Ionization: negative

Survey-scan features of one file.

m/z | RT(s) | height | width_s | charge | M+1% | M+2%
172.851 | 1116 | 3.0e0 | 3 | - | - | -
146.939 | 1116 | 3.2e1 | 9 | - | - | -
420.799 | 1116 | 8.1e0 | 7 | - | - | -
206.916 | 1116 | 4.1e0 | 4 | - | - | -
535.748 | 1116 | 3.0e0 | 4 | - | - | -
407.789 | 1116 | 3.0e0 | 4 | - | - | -
402.794 | 1116 | 2.0e0 | 4 | - | - | -
145.932 | 1117 | 1.6e1 | 7 | - | - | -
134.986 | 1117 | 1.3e1 | 7 | - | - | -
128.923 | 1117 | 6.8e0 | 4 | - | - | -
129.937 | 1117 | 2.0e0 | 5 | - | - | -
186.880 | 1118 | 6.1e0 | 5 | - | - | -
105.938 | 1118 | 7.1e0 | 9 | - | - | -
140.898 | 1118 | 4.1e0 | 6 | - | - | -
103.921 | 1119 | 1.5e1 | 7 | - | - | -
162.982 | 1119 | 1.3e1 | 5 | - | - | -
543.742 | 1119 | 6.1e0 | 3 | - | - | -
584.702 | 1119 | 3.0e0 | 4 | - | - | -
617.653 | 1119 | 3.0e0 | 3 | - | - | -
122.898 | 1119 | 2.0e0 | 5 | - | - | -
533.697 | 1119 | 4.1e0 | 4 | - | - | -
162.896 | 1120 | 1.7e1 | 6 | - | - | -
158.894 | 1120 | 7.1e0 | 11 | - | - | -
217.860 | 1120 | 1.8e1 | 4 | - | - | -
118.941 | 1120 | 3.0e0 | 3 | - | - | -
285.941 | 1120 | 2.0e0 | 4 | - | - | -
178.833 | 1120 | 2.0e0 | 4 | - | - | -
263.872 | 1121 | 2.3e1 | 2 | - | - | -
100.931 | 1121 | 8.0e0 | 3 | - | - | -
401.806 | 1121 | 5.1e0 | 6 | - | - | -
160.893 | 1121 | 1.3e1 | 8 | - | - | -
153.899 | 1121 | 5.1e0 | 3 | - | - | -
229.863 | 1121 | 2.0e0 | 5 | - | - | -
150.914 | 1122 | 6.1e0 | 3 | - | - | -
759.560 | 1122 | 3.0e0 | 4 | - | - | -
656.701 | 1123 | 6.1e0 | 4 | - | - | -
611.155 | 1123 | 5.1e0 | 3 | - | - | -
508.718 | 1123 | 3.0e0 | 4 | - | - | -
297.828 | 1123 | 3.0e0 | 2 | - | - | -
134.989 | 1124 | 1.3e1 | 5 | - | - | -
537.728 | 1124 | 5.1e0 | 5 | - | - | -
132.865 | 1124 | 5.1e0 | 5 | - | - | -
613.695 | 1125 | 4.1e0 | 4 | - | - | -
190.931 | 1126 | 2.6e1 | 8 | - | - | -
105.936 | 1126 | 6.9e0 | 6 | - | - | -
136.863 | 1126 | 2.0e0 | 4 | - | - | -
230.859 | 1126 | 2.0e0 | 3 | - | - | -
115.925 | 1127 | 1.0e1 | 3 | - | - | -
469.797 | 1127 | 7.1e0 | 4 | - | - | -
418.788 | 1127 | 4.1e0 | 4 | - | - | -
335.790 | 1127 | 3.0e0 | 4 | - | - | -
142.895 | 1127 | 3.0e0 | 5 | - | - | -
171.875 | 1128 | 5.1e0 | 5 | - | - | -
134.984 | 1128 | 9.7e0 | 4 | - | - | -
134.862 | 1128 | 9.1e0 | 4 | - | - | -
323.905 | 1128 | 2.0e0 | 4 | - | - | -
213.878 | 1128 | 2.0e0 | 4 | - | - | -
561.747 | 1129 | 3.0e0 | 2 | - | - | -
145.936 | 1129 | 8.0e0 | 4 | - | - | -
206.922 | 1129 | 3.0e0 | 3 | - | - | -
451.772 | 1129 | 3.0e0 | 5 | - | - | -
406.826 | 1129 | 2.0e0 | 4 | - | - | -
718.624 | 1129 | 2.0e0 | 3 | - | - | -
307.854 | 1130 | 1.8e1 | 11 | - | - | -
115.919 | 1130 | 5.1e0 | 5 | - | - | -
250.911 | 1130 | 3.0e0 | 4 | - | - | -
336.844 | 1130 | 8.0e0 | 4 | - | - | -
101.935 | 1130 | 7.1e0 | 6 | - | - | -
570.743 | 1130 | 6.1e0 | 5 | - | - | -
611.140 | 1130 | 4.1e0 | 3 | - | - | -
469.781 | 1131 | 1.1e1 | 5 | - | - | -
103.952 | 1131 | 4.1e0 | 5 | - | - | -
162.986 | 1131 | 1.7e1 | 7 | - | - | -
178.972 | 1131 | 1.0e1 | 4 | - | - | -
101.941 | 1131 | 9.6e0 | 5 | - | - | -
132.865 | 1131 | 5.1e0 | 7 | - | - | -
606.677 | 1131 | 3.0e0 | 2 | - | - | -
217.860 | 1132 | 1.7e1 | 4 | - | - | -
146.939 | 1132 | 3.3e1 | 10 | - | - | -
190.926 | 1132 | 2.5e1 | 9 | - | - | -
364.788 | 1132 | 4.1e0 | 4 | - | - | -
118.995 | 1133 | 8.1e0 | 4 | - | - | -
104.926 | 1133 | 4.1e0 | 6 | - | - | -
187.865 | 1133 | 2.0e0 | 4 | - | - | -
150.914 | 1133 | 7.1e0 | 11 | - | - | -
128.935 | 1133 | 4.1e0 | 5 | - | - | -
234.913 | 1134 | 5.1e0 | 8 | - | - | -
525.753 | 1134 | 4.1e0 | 4 | - | - | -
206.977 | 1136 | 1.7e1 | 5 | - | - | -
352.849 | 1137 | 1.3e1 | 9 | - | - | -
114.935 | 1137 | 5.1e0 | 3 | - | - | -
759.593 | 1137 | 2.0e0 | 4 | - | - | -
183.015 | 1137 | 2.3e1 | 12 | - | - | -
145.882 | 1137 | 6.1e0 | 5 | - | - | -
235.931 | 1137 | 3.0e0 | 5 | - | - | -
142.898 | 1137 | 3.0e0 | 3 | - | - | -
218.867 | 1138 | 1.4e1 | 10 | - | - | -
118.989 | 1138 | 8.7e0 | 4 | - | - | -
115.922 | 1138 | 4.1e0 | 5 | - | - | -
145.934 | 1138 | 1.7e1 | 6 | - | - | -
